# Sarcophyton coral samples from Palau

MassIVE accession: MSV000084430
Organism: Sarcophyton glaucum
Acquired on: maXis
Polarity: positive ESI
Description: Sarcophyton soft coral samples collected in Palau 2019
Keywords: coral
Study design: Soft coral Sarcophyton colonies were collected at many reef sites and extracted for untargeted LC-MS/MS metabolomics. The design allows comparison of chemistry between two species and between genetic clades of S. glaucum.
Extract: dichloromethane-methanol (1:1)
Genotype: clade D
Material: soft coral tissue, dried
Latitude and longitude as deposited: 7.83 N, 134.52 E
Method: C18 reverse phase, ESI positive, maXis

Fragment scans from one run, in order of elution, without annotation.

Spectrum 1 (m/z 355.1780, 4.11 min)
355.1774   1.00 / 134.0059   0.22 / 202.0758   0.14 / 353.1617   0.04 / 175.0884   0.03
119.0555   0.03 / 173.0731   0.03 / 107.0537   0.03 / 135.0087   0.03 / 311.1494   0.03

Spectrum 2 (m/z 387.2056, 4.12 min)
387.2065   1.00 / 355.1767   0.21 / 385.1909   0.14 / 285.1672   0.13 / 286.1692   0.07
356.1850   0.06 / 145.0735   0.06 / 109.0704   0.05 / 183.0917   0.04 / 161.0689   0.04

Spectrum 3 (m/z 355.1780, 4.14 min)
355.1778   1.00 / 105.0378   0.09 / 119.0553   0.07 / 317.1293   0.06 / 157.0766   0.06
135.0513   0.06 / 107.0543   0.05 / 93.0371   0.05 / 145.0724   0.05 / 173.0704   0.05

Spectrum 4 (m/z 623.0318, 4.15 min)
623.0317   1.00 / 540.0038   0.83 / 477.9857   0.28 / 558.0154   0.25 / 475.9892   0.18
455.9828   0.17 / 393.9631   0.16 / 413.9695   0.10 / 415.9664   0.09 / 541.0043   0.09

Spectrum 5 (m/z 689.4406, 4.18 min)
341.1980   1.00 / 342.2010   0.21 / 371.2103   0.15 / 343.2082   0.05 / 373.1889   0.04
355.1787   0.03 / 357.1927   0.03 / 372.2130   0.03 / 345.2306   0.02 / 339.1816   0.01

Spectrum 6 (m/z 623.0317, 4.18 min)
623.0318   1.00 / 540.0034   0.80 / 477.9845   0.29 / 558.0158   0.26 / 455.9830   0.17
475.9886   0.16 / 393.9625   0.15 / 413.9690   0.11 / 415.9655   0.10 / 331.9433   0.09

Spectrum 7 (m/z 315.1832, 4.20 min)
145.0744   1.00 / 157.0757   0.97 / 131.0574   0.94 / 105.0375   0.93 / 175.0878   0.85
119.0555   0.85 / 133.0730   0.85 / 143.0582   0.69 / 147.0896   0.68 / 159.0910   0.68

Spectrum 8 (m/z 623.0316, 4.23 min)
623.0324   1.00 / 540.0038   0.92 / 477.9849   0.33 / 558.0157   0.29 / 475.9895   0.19
393.9632   0.18 / 455.9830   0.16 / 415.9647   0.12 / 541.0032   0.11 / 413.9706   0.11

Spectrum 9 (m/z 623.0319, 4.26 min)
623.0316   1.00 / 540.0037   0.71 / 477.9852   0.27 / 558.0140   0.22 / 393.9629   0.13
475.9891   0.13 / 455.9821   0.12 / 413.9702   0.09 / 415.9644   0.08 / 331.9419   0.08

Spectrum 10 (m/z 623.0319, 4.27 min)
623.0317   1.00 / 540.0034   0.86 / 477.9844   0.29 / 558.0144   0.26 / 475.9901   0.16
455.9821   0.15 / 393.9620   0.14 / 415.9657   0.12 / 413.9694   0.09 / 331.9420   0.08

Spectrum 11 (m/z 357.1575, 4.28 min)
357.1575   1.00 / 355.1784   0.88 / 310.1801   0.11 / 159.0912   0.09 / 133.0744   0.09
171.0943   0.09 / 107.0535   0.08 / 105.0369   0.07 / 119.0568   0.06 / 211.0923   0.06

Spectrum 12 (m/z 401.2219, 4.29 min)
399.2060   1.00 / 401.2206   0.69 / 339.1801   0.24 / 341.1977   0.15 / 339.1560   0.13
357.1615   0.09 / 175.0877   0.06 / 173.0735   0.06 / 369.1916   0.06 / 343.2105   0.06

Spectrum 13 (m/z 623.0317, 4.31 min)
623.0317   1.00 / 540.0037   0.85 / 477.9861   0.31 / 558.0153   0.27 / 475.9886   0.18
393.9622   0.17 / 455.9825   0.13 / 413.9702   0.11 / 415.9654   0.11 / 331.9430   0.11

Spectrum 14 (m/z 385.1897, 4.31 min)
385.1895   1.00 / 133.0726   0.23 / 341.1660   0.20 / 147.0919   0.20 / 157.0753   0.20
325.1661   0.19 / 319.1151   0.18 / 359.1754   0.17 / 327.1819   0.17 / 161.1060   0.16

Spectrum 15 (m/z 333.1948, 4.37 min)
159.0916   1.00 / 145.0744   0.96 / 187.0895   0.93 / 107.0537   0.88 / 133.0730   0.86
119.0553   0.81 / 169.0769   0.79 / 175.0886   0.74 / 149.0694   0.73 / 105.0376   0.73

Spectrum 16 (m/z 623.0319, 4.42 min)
623.0316   1.00 / 540.0037   0.77 / 477.9845   0.27 / 558.0153   0.26 / 393.9632   0.17
475.9899   0.15 / 455.9823   0.13 / 415.9663   0.10 / 541.0067   0.10 / 413.9684   0.09

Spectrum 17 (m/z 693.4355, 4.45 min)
371.1737   1.00 / 186.0430   0.41 / 345.2295   0.31 / 283.1165   0.26 / 372.1766   0.24
199.0522   0.21 / 353.1628   0.21 / 354.1696   0.14 / 343.2137   0.12 / 213.0692   0.12

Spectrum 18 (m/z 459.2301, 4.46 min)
459.2296   1.00 / 399.2064   0.60 / 400.2098   0.17 / 339.1824   0.15 / 355.2123   0.06
340.1854   0.04 / 401.2148   0.02 / 295.1903   0.02 / 457.2133   0.02 / 356.2216   0.01

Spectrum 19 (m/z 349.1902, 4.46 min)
135.0522   1.00 / 119.0553   0.97 / 133.0724   0.97 / 161.0706   0.97 / 145.0742   0.92
151.0849   0.89 / 105.0375   0.79 / 109.0330   0.75 / 165.0654   0.73 / 175.0885   0.71

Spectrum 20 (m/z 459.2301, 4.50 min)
459.2301   1.00 / 399.2068   0.54 / 400.2092   0.15 / 339.1823   0.12 / 397.1883   0.06
355.2149   0.04 / 401.2171   0.03 / 340.1882   0.03 / 355.1476   0.03 / 391.1708   0.03

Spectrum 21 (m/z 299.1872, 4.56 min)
145.0744   1.00 / 281.1747   0.97 / 119.0552   0.96 / 253.1775   0.94 / 105.0377   0.85
299.1878   0.82 / 197.1109   0.81 / 171.0927   0.80 / 159.0913   0.80 / 183.0936   0.78

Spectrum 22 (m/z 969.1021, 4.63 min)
339.1822   1.00 / 340.1856   0.17 / 336.1735   0.14 / 494.2826   0.11 / 336.6759   0.06
494.7849   0.06 / 345.1794   0.05 / 357.1935   0.03 / 495.2873   0.02 / 391.1694   0.02

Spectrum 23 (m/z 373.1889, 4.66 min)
373.1895   1.00 / 371.2099   0.19 / 147.0893   0.02 / 145.0741   0.01 / 177.0698   0.01
157.0751   0.01 / 147.0550   0.01 / 133.0737   0.01 / 183.0947   0.01 / 131.0565   0.01

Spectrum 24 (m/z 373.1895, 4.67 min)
373.1891   1.00 / 371.2101   0.16 / 145.0740   0.01 / 119.0546   0.01 / 121.0718   0.01
165.0677   0.01 / 159.0910   0.01 / 133.0726   0.01 / 131.0566   0.01 / 107.0541   0.01

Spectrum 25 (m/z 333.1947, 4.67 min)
165.0664   1.00 / 203.0859   0.34 / 149.0698   0.15 / 189.0689   0.12 / 177.0681   0.12
137.0682   0.11 / 166.0702   0.08 / 205.1009   0.07 / 191.0850   0.07 / 283.1557   0.06

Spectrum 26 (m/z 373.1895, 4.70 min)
371.2103   1.00 / 373.1896   0.83 / 177.0668   0.11 / 163.0507   0.10 / 157.0753   0.07
119.0543   0.07 / 171.0929   0.06 / 133.0728   0.06 / 105.0380   0.05 / 131.0571   0.05

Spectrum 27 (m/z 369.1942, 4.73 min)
369.1944   1.00 / 341.1624   0.01 / 339.1815   0.01 / 177.0679   0.01 / 337.1657   0.01

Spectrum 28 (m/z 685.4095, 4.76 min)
369.1945   1.00 / 341.1983   0.24 / 370.1982   0.22 / 343.2134   0.07 / 339.1822   0.05
371.2038   0.05 / 342.2012   0.04 / 373.1920   0.01 / 203.0826   0.01 / 337.1638   0.01

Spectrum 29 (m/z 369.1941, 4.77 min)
369.1940   1.00 / 341.1604   0.01 / 337.1637   0.01 / 119.0563   0.01 / 339.1781   0.01

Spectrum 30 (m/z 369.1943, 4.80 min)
369.1941   1.00 / 337.1662   0.02 / 145.0729   0.01 / 107.0527   0.01 / 121.0710   0.01
171.0923   0.01 / 147.0893   0.01 / 341.1629   0.01 / 367.1765   0.01 / 165.0664   0.01
